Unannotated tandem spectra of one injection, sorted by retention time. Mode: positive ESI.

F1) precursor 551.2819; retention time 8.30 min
    [109.101,52]
    [275.076,47]
    [277.087,65]
    [299.256,46]
    [331.100,88]
    [345.128,41]
    [355.274,64]
    [355.288,84]
    [373.149,42]
    [373.292,47]
    [373.302,42]
    [373.317,62]
    [389.232,49]
    [413.176,43]
    [449.223,43]
    [549.268,84]
    [549.295,51]
    [551.285,1000]

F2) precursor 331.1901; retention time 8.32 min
    [79.055,166]
    [91.055,217]
    [93.070,239]
    [95.085,137]
    [97.066,174]
    [105.071,255]
    [121.102,185]
    [133.098,137]
    [135.084,265]
    [159.115,142]
    [165.079,231]
    [203.106,161]
    [239.155,172]
    [246.146,147]
    [329.169,276]
    [329.183,214]
    [329.281,145]
    [331.189,1000]

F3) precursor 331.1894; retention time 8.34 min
    [93.070,154]
    [95.087,147]
    [99.884,120]
    [105.072,287]
    [107.088,274]
    [117.071,125]
    [119.091,160]
    [131.083,131]
    [132.055,127]
    [133.064,189]
    [133.103,154]
    [145.101,145]
    [181.106,172]
    [188.028,129]
    [195.116,229]
    [329.168,127]
    [329.185,172]
    [331.187,1000]

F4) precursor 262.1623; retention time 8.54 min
    [79.021,150]
    [84.960,51]
    [91.054,559]
    [92.057,56]
    [95.015,97]
    [97.033,66]
    [117.069,399]
    [118.070,51]
    [129.069,122]
    [131.092,57]
    [169.080,88]
    [180.016,99]
    [181.072,70]
    [181.103,53]
    [203.127,1000]
    [204.124,131]
    [219.117,53]
    [239.144,86]

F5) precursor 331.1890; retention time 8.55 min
    [81.069,427]
    [93.070,444]
    [95.085,669]
    [105.070,541]
    [107.051,270]
    [107.085,286]
    [109.100,335]
    [119.085,250]
    [121.101,411]
    [129.072,347]
    [135.083,266]
    [145.101,290]
    [161.096,311]
    [177.094,419]
    [185.134,266]
    [329.174,294]
    [329.190,311]
    [331.188,1000]

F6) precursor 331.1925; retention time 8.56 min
    [67.054,623]
    [79.053,528]
    [81.035,500]
    [91.055,1000]
    [105.068,982]
    [107.086,925]
    [109.066,519]
    [117.069,849]
    [129.070,925]
    [131.085,859]
    [165.078,736]
    [205.081,745]
    [231.139,547]
    [242.116,614]
    [253.105,547]
    [265.196,566]
    [287.207,614]
    [329.170,840]

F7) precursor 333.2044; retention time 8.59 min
    [79.054,182]
    [91.054,421]
    [93.069,217]
    [105.069,284]
    [105.076,213]
    [107.087,390]
    [109.102,256]
    [119.085,217]
    [123.080,219]
    [129.069,252]
    [145.102,206]
    [147.081,334]
    [159.082,189]
    [159.114,187]
    [189.093,193]
    [299.201,234]
    [331.193,375]
    [333.203,1000]

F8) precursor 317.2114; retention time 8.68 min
    [91.054,1000]
    [93.071,425]
    [95.087,525]
    [105.071,844]
    [107.051,500]
    [107.090,562]
    [117.071,450]
    [119.085,862]
    [123.120,469]
    [129.073,538]
    [131.085,469]
    [131.091,456]
    [145.105,731]
    [183.114,425]
    [185.137,413]
    [215.151,444]
    [281.196,494]
    [301.222,531]

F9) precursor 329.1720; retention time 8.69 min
    [81.070,162]
    [82.007,149]
    [95.085,149]
    [99.082,228]
    [105.070,233]
    [107.085,233]
    [119.089,233]
    [121.102,157]
    [147.120,149]
    [173.098,149]
    [251.893,172]
    [275.213,238]
    [277.222,149]
    [293.215,182]
    [311.222,165]
    [313.171,152]
    [327.306,147]
    [329.175,1000]

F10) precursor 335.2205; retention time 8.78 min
    [79.054,548]
    [91.054,800]
    [93.072,868]
    [105.071,823]
    [107.086,796]
    [117.068,936]
    [119.085,712]
    [131.084,520]
    [133.066,588]
    [135.079,536]
    [143.083,488]
    [149.097,572]
    [177.091,788]
    [271.211,556]
    [299.207,492]
    [301.224,496]
    [317.213,756]
    [335.220,1000]

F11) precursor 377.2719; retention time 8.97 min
    [91.054,1000]
    [93.070,583]
    [119.085,887]
    [121.102,572]
    [129.070,479]
    [131.087,799]
    [133.102,722]
    [135.117,732]
    [145.103,495]
    [157.103,567]
    [159.117,855]
    [161.132,572]
    [173.131,521]
    [201.164,928]
    [267.210,583]
    [285.219,727]
    [375.222,546]
    [377.269,711]

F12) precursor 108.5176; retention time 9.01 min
    [55.934,228]
    [56.964,193]
    [72.938,132]
    [77.999,208]
    [81.050,173]
    [87.004,1000]
    [87.012,173]
    [89.933,178]
    [90.947,350]
    [91.053,127]
    [93.955,117]
    [96.009,264]
    [97.009,660]
    [98.967,178]
    [99.947,193]
    [100.071,173]
    [104.020,259]
    [106.017,127]

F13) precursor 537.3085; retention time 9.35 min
    [91.039,18]
    [95.086,19]
    [117.071,18]
    [119.089,16]
    [127.081,13]
    [161.094,18]
    [173.133,14]
    [185.047,18]
    [199.152,13]
    [233.157,25]
    [243.219,15]
    [290.164,23]
    [359.275,13]
    [440.962,20]
    [487.334,15]
    [533.281,16]
    [535.290,16]
    [537.308,1000]

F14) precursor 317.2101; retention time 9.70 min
    [81.071,97]
    [83.085,73]
    [91.054,71]
    [93.070,131]
    [95.086,159]
    [105.070,96]
    [107.088,70]
    [109.101,68]
    [119.085,149]
    [129.074,71]
    [133.101,76]
    [145.102,112]
    [159.112,108]
    [159.119,74]
    [161.095,121]
    [186.141,70]
    [245.154,82]
    [317.208,1000]

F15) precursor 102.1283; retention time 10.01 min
    [46.064,109]
    [56.915,28]
    [56.964,62]
    [58.066,607]
    [59.061,88]
    [72.078,24]
    [72.937,21]
    [74.095,69]
    [79.016,34]
    [88.024,34]
    [89.022,30]
    [90.021,19]
    [95.031,26]
    [95.952,28]
    [95.963,19]
    [100.013,54]
    [100.077,43]
    [102.127,1000]

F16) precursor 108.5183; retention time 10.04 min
    [54.938,84]
    [56.966,67]
    [57.935,296]
    [72.934,61]
    [81.071,168]
    [87.006,1000]
    [90.944,190]
    [93.056,106]
    [94.014,184]
    [95.015,307]
    [96.010,363]
    [97.011,492]
    [99.948,123]
    [100.942,78]
    [101.952,246]
    [106.015,145]
    [106.964,106]
    [107.015,73]

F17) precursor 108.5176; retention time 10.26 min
    [72.937,640]
    [86.008,760]
    [86.944,220]
    [87.004,1000]
    [90.942,540]
    [90.949,580]
    [92.049,400]
    [96.009,580]
    [97.011,980]
    [97.030,260]
    [99.942,420]
    [102.017,340]
    [106.018,540]

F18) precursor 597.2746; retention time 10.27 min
    [263.237,76]
    [282.978,80]
    [503.260,533]
    [504.248,210]
    [504.268,120]
    [521.249,190]
    [521.274,263]
    [522.283,77]
    [553.278,236]
    [553.296,151]
    [554.283,177]
    [554.297,151]
    [565.254,221]
    [566.252,113]
    [579.258,69]
    [579.279,73]
    [595.253,75]
    [597.276,1000]

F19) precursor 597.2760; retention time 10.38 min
    [339.296,148]
    [503.237,80]
    [503.254,121]
    [503.284,38]
    [504.248,56]
    [521.253,96]
    [521.264,98]
    [553.283,1000]
    [553.339,37]
    [554.285,368]
    [554.301,281]
    [555.286,67]
    [555.301,66]
    [555.325,46]
    [579.266,58]
    [579.276,63]
    [580.260,38]
    [597.276,908]

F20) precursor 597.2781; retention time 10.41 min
    [339.294,176]
    [480.250,76]
    [481.276,62]
    [491.235,60]
    [503.244,146]
    [503.273,75]
    [504.250,54]
    [521.253,101]
    [521.271,184]
    [522.260,54]
    [553.284,1000]
    [554.283,348]
    [554.298,240]
    [555.297,110]
    [579.265,54]
    [579.281,90]
    [580.265,59]
    [597.272,860]

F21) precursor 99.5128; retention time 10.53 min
    [46.067,633]
    [57.935,184]
    [58.064,633]
    [59.060,1000]
    [71.950,224]
    [74.098,265]
    [77.008,224]

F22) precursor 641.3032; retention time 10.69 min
    [75.045,53]
    [83.086,41]
    [149.139,44]
    [185.084,38]
    [265.251,59]
    [340.964,40]
    [554.249,39]
    [565.167,63]
    [567.291,45]
    [581.075,41]
    [581.181,39]
    [581.278,72]
    [581.297,63]
    [595.449,44]
    [609.247,38]
    [610.263,44]
    [641.294,839]
    [641.306,1000]

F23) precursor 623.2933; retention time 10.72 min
    [149.104,36]
    [273.205,46]
    [439.477,35]
    [521.771,38]
    [533.251,40]
    [546.262,34]
    [561.254,1000]
    [562.261,300]
    [562.295,67]
    [563.227,38]
    [563.255,174]
    [563.277,189]
    [563.302,62]
    [564.252,34]
    [564.288,64]
    [573.258,40]
    [573.278,39]
    [623.286,902]

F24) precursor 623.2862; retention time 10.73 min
    [172.223,37]
    [184.110,42]
    [201.071,30]
    [241.201,37]
    [291.195,34]
    [345.291,33]
    [546.283,33]
    [560.265,31]
    [561.259,705]
    [562.261,359]
    [563.264,98]
    [563.274,115]
    [564.260,47]
    [573.267,52]
    [573.279,48]
    [574.270,33]
    [574.289,31]
    [623.287,1000]

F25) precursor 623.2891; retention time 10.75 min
    [360.927,24]
    [377.178,25]
    [467.265,26]
    [521.272,27]
    [536.274,31]
    [538.286,24]
    [560.839,27]
    [561.252,687]
    [562.254,231]
    [563.246,49]
    [563.259,70]
    [563.287,80]
    [564.255,29]
    [573.256,55]
    [573.280,32]
    [577.306,29]
    [605.286,34]
    [623.292,1000]

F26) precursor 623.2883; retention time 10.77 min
    [466.245,79]
    [492.218,49]
    [503.246,49]
    [521.259,70]
    [521.267,75]
    [537.262,57]
    [538.258,345]
    [539.257,51]
    [561.253,708]
    [562.261,333]
    [563.269,76]
    [563.290,66]
    [565.244,174]
    [565.257,167]
    [566.255,98]
    [581.273,57]
    [581.295,70]
    [623.288,1000]

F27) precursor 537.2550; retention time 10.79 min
    [107.087,20]
    [111.126,28]
    [191.009,27]
    [239.240,21]
    [435.247,32]
    [437.240,47]
    [449.196,53]
    [450.213,29]
    [463.248,27]
    [481.263,29]
    [508.210,32]
    [508.251,23]
    [509.258,132]
    [510.259,54]
    [510.276,56]
    [535.230,47]
    [535.251,23]
    [537.249,1000]

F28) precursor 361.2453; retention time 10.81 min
    [57.071,58]
    [85.100,35]
    [90.916,27]
    [100.936,18]
    [102.951,37]
    [104.968,231]
    [106.984,19]
    [109.100,15]
    [122.978,179]
    [128.956,15]
    [133.106,22]
    [145.998,20]
    [177.019,18]
    [235.202,20]
    [303.975,17]
    [335.268,29]
    [336.407,22]
    [361.246,1000]

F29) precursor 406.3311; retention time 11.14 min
    [89.060,29]
    [95.086,59]
    [133.091,37]
    [161.057,35]
    [195.124,38]
    [202.173,36]
    [212.210,24]
    [227.146,37]
    [253.053,32]
    [359.991,53]
    [360.324,698]
    [360.765,41]
    [360.995,25]
    [361.324,123]
    [361.336,102]
    [362.323,49]
    [404.311,35]
    [406.330,1000]

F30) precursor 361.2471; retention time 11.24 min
    [57.071,80]
    [76.937,17]
    [83.085,26]
    [85.101,19]
    [90.917,27]
    [100.937,22]
    [102.952,45]
    [104.910,40]
    [104.968,161]
    [122.978,191]
    [149.020,31]
    [149.029,34]
    [151.074,17]
    [170.994,19]
    [177.104,26]
    [187.155,25]
    [359.244,28]
    [361.246,1000]

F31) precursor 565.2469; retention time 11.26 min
    [452.225,48]
    [453.228,23]
    [475.250,28]
    [477.274,34]
    [477.292,25]
    [492.216,37]
    [492.233,35]
    [493.221,24]
    [493.273,46]
    [503.249,114]
    [504.249,51]
    [521.259,108]
    [522.275,59]
    [537.249,70]
    [537.267,62]
    [538.245,24]
    [538.261,26]
    [565.246,1000]

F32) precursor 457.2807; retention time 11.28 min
    [81.069,38]
    [95.085,46]
    [107.086,57]
    [109.105,53]
    [120.967,36]
    [147.120,78]
    [158.992,51]
    [161.133,86]
    [163.136,58]
    [165.058,46]
    [179.107,95]
    [203.099,55]
    [265.143,44]
    [313.173,55]
    [340.308,38]
    [369.253,77]
    [402.234,51]
    [457.275,1000]

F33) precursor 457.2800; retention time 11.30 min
    [120.049,53]
    [137.135,60]
    [161.129,108]
    [165.127,60]
    [173.113,90]
    [180.104,48]
    [185.130,65]
    [199.147,63]
    [203.179,50]
    [239.092,60]
    [314.159,53]
    [329.136,48]
    [372.155,90]
    [386.287,70]
    [417.270,73]
    [417.955,70]
    [457.274,1000]
    [457.285,907]

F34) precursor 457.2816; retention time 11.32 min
    [105.069,50]
    [105.082,35]
    [107.085,77]
    [141.088,46]
    [145.103,52]
    [153.097,71]
    [171.063,37]
    [179.125,66]
    [245.057,48]
    [245.152,48]
    [285.227,37]
    [287.240,37]
    [313.174,95]
    [369.233,56]
    [441.435,100]
    [446.177,44]
    [455.373,52]
    [457.279,1000]

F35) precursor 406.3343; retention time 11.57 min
    [181.106,71]
    [188.069,94]
    [195.116,54]
    [196.119,66]
    [220.179,51]
    [283.205,80]
    [301.211,60]
    [317.183,51]
    [355.088,57]
    [360.325,625]
    [361.325,249]
    [361.338,177]
    [361.353,57]
    [363.698,63]
    [394.305,63]
    [404.313,66]
    [404.344,137]
    [406.329,1000]

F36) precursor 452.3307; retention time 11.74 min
    [89.060,580]
    [111.042,186]
    [145.125,772]
    [155.075,1000]
    [156.074,108]
    [157.087,306]
    [163.131,474]
    [177.168,189]
    [187.156,114]
    [217.108,252]
    [226.186,102]
    [239.145,264]
    [255.161,225]
    [273.172,264]
    [317.189,153]
    [317.201,249]
    [317.216,165]
    [318.196,123]

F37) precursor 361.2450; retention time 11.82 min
    [57.069,59]
    [85.100,44]
    [100.941,22]
    [102.952,22]
    [104.968,305]
    [113.057,35]
    [116.072,36]
    [122.979,174]
    [173.134,22]
    [189.996,22]
    [205.155,31]
    [209.155,33]
    [319.760,32]
    [347.113,23]
    [355.192,24]
    [359.232,30]
    [359.252,32]
    [361.244,1000]

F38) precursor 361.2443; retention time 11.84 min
    [57.071,68]
    [71.087,23]
    [85.102,23]
    [90.917,41]
    [95.089,19]
    [100.937,29]
    [102.952,80]
    [104.969,185]
    [122.979,313]
    [133.104,18]
    [167.017,38]
    [311.897,23]
    [343.196,28]
    [349.345,24]
    [356.732,23]
    [359.145,24]
    [359.216,23]
    [361.245,1000]

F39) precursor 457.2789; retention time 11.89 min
    [69.070,14]
    [115.050,27]
    [117.090,16]
    [119.085,14]
    [121.099,29]
    [142.947,13]
    [189.089,15]
    [197.202,19]
    [203.188,18]
    [269.130,18]
    [288.204,31]
    [313.160,21]
    [337.328,17]
    [369.239,28]
    [399.209,16]
    [400.115,29]
    [455.313,21]
    [457.277,1000]

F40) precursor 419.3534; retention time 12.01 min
    [125.061,43]
    [152.974,35]
    [153.055,1000]
    [154.057,133]
    [419.352,112]

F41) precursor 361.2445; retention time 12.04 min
    [57.062,20]
    [57.070,60]
    [90.916,25]
    [102.953,34]
    [104.968,129]
    [117.069,20]
    [120.965,36]
    [122.978,280]
    [125.064,50]
    [133.107,24]
    [220.890,33]
    [224.160,26]
    [236.209,77]
    [236.875,23]
    [275.225,57]
    [359.214,20]
    [359.235,27]
    [361.246,1000]

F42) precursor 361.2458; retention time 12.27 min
    [89.064,51]
    [90.915,81]
    [95.087,97]
    [104.967,152]
    [107.085,49]
    [120.091,65]
    [122.980,204]
    [175.113,107]
    [187.082,61]
    [187.114,51]
    [217.130,126]
    [219.147,103]
    [226.142,57]
    [229.134,85]
    [271.187,57]
    [359.219,63]
    [359.238,79]
    [361.248,1000]

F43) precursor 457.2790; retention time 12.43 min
    [45.961,16]
    [97.102,32]
    [119.042,19]
    [135.087,31]
    [145.128,18]
    [185.117,19]
    [195.174,14]
    [269.159,25]
    [313.161,53]
    [314.178,24]
    [314.189,22]
    [323.906,30]
    [369.213,13]
    [369.239,38]
    [431.282,40]
    [439.223,28]
    [455.753,20]
    [457.277,1000]

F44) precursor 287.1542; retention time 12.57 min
    [67.054,42]
    [162.852,35]
    [168.081,40]
    [180.030,66]
    [180.079,1000]
    [181.088,314]
    [182.095,88]
    [182.166,35]
    [192.142,49]
    [195.091,97]
    [211.141,53]
    [271.117,36]

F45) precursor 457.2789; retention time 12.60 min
    [44.989,11]
    [96.022,8]
    [151.114,9]
    [191.035,10]
    [199.092,14]
    [219.752,8]
    [242.117,12]
    [313.160,45]
    [313.179,32]
    [314.162,9]
    [361.122,8]
    [449.033,8]
    [452.347,14]
    [455.356,36]
    [457.284,1000]

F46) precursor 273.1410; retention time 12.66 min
    [74.985,42]
    [75.962,53]
    [95.083,68]
    [106.067,255]
    [167.077,316]
    [169.095,42]
    [180.082,1000]
    [181.088,263]
    [181.979,81]
    [190.029,59]
    [194.100,49]
    [195.094,57]
    [258.113,45]
    [271.120,57]
    [271.149,117]
    [271.189,76]
    [271.201,159]
    [273.141,244]

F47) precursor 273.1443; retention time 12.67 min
    [79.058,213]
    [103.060,55]
    [106.064,196]
    [107.057,57]
    [107.071,143]
    [107.085,70]
    [166.064,90]
    [167.073,480]
    [168.081,86]
    [180.081,1000]
    [181.086,356]
    [181.098,215]
    [182.090,57]
    [199.145,65]
    [211.080,57]
    [229.119,51]
    [271.190,78]
    [271.285,53]

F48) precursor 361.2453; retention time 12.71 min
    [57.068,92]
    [71.090,111]
    [83.085,55]
    [99.079,55]
    [102.956,129]
    [103.956,74]
    [104.969,392]
    [113.059,55]
    [115.075,55]
    [122.980,539]
    [123.040,55]
    [123.984,101]
    [184.119,60]
    [187.148,55]
    [196.128,88]
    [287.124,65]
    [343.225,69]
    [361.242,1000]

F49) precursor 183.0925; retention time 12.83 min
    [79.058,168]
    [97.971,103]
    [106.067,234]
    [113.961,51]
    [115.054,467]
    [116.059,98]
    [116.063,89]
    [123.070,56]
    [123.089,150]
    [126.968,56]
    [132.967,84]
    [137.954,93]
    [142.064,140]
    [154.065,65]
    [155.057,126]
    [162.999,89]
    [168.072,173]
    [183.091,1000]

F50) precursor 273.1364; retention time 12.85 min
    [106.063,79]
    [133.075,52]
    [149.131,83]
    [167.073,395]
    [168.072,61]
    [169.088,71]
    [173.138,46]
    [180.081,1000]
    [181.088,280]
    [181.104,115]
    [182.092,198]
    [183.120,61]
    [193.116,50]
    [258.112,46]
    [259.120,52]
    [271.135,98]
    [271.201,173]
    [273.140,326]

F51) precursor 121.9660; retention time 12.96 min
    [61.049,433]
    [63.995,500]
    [79.053,700]
    [81.070,367]
    [83.061,333]
    [93.071,500]
    [95.047,333]
    [95.086,400]
    [98.950,367]
    [100.948,767]
    [103.057,500]
    [103.070,433]
    [105.046,300]
    [105.071,1000]
    [106.060,367]
    [108.057,567]

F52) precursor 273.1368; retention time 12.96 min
    [106.064,177]
    [147.081,67]
    [166.065,78]
    [166.075,137]
    [167.075,348]
    [168.070,55]
    [168.079,111]
    [175.149,104]
    [180.082,1000]
    [181.082,271]
    [181.094,466]
    [182.074,64]
    [182.092,122]
    [197.046,64]
    [199.035,69]
    [271.148,67]
    [271.194,102]
    [273.137,330]

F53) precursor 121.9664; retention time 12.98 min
    [67.053,371]
    [77.038,629]
    [81.051,257]
    [81.069,286]
    [83.043,971]
    [93.057,286]
    [94.065,429]
    [94.943,257]
    [95.085,629]
    [103.953,400]
    [105.044,286]
    [105.068,1000]
    [120.058,286]

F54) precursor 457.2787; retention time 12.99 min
    [57.071,17]
    [89.060,17]
    [109.064,22]
    [111.045,13]
    [231.159,14]
    [236.178,14]
    [252.246,18]
    [313.165,58]
    [315.178,13]
    [334.362,12]
    [345.757,30]
    [360.789,13]
    [372.413,60]
    [457.277,1000]

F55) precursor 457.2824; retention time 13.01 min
    [123.914,12]
    [172.140,12]
    [197.818,22]
    [242.854,12]
    [313.156,25]
    [313.181,16]
    [314.181,55]
    [320.917,27]
    [352.171,12]
    [392.076,27]
    [430.529,23]
    [457.277,1000]

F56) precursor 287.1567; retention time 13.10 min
    [80.045,54]
    [93.069,59]
    [142.076,84]
    [146.098,54]
    [147.117,96]
    [168.083,71]
    [180.080,1000]
    [181.086,640]
    [182.095,163]
    [188.093,75]
    [195.087,63]
    [226.179,71]
    [237.879,71]
    [251.161,105]
    [260.223,63]
    [268.129,79]
    [271.122,130]
    [285.340,75]

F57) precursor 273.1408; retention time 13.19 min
    [106.066,177]
    [106.953,46]
    [109.065,115]
    [147.111,81]
    [154.059,50]
    [160.122,87]
    [167.073,511]
    [180.017,62]
    [180.081,1000]
    [181.089,728]
    [182.089,77]
    [215.145,84]
    [258.123,155]
    [271.001,77]
    [271.155,99]
    [271.192,297]
    [271.205,71]
    [273.142,266]

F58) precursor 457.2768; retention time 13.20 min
    [145.127,17]
    [157.065,12]
    [171.113,21]
    [203.975,12]
    [239.914,14]
    [250.803,12]
    [300.152,28]
    [313.163,62]
    [314.831,22]
    [349.697,22]
    [379.097,23]
    [430.118,29]
    [457.283,1000]

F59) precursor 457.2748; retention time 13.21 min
    [313.158,17]
    [313.171,33]
    [313.982,17]
    [455.259,21]
    [457.280,1000]

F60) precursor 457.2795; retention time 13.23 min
    [56.073,9]
    [85.103,24]
    [167.152,10]
    [312.035,10]
    [313.162,15]
    [394.656,15]
    [415.326,86]
    [450.040,10]
    [457.283,1000]

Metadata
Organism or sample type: Dictyotales
Instrument: UHPLC-ESI-MS qTof
Preparation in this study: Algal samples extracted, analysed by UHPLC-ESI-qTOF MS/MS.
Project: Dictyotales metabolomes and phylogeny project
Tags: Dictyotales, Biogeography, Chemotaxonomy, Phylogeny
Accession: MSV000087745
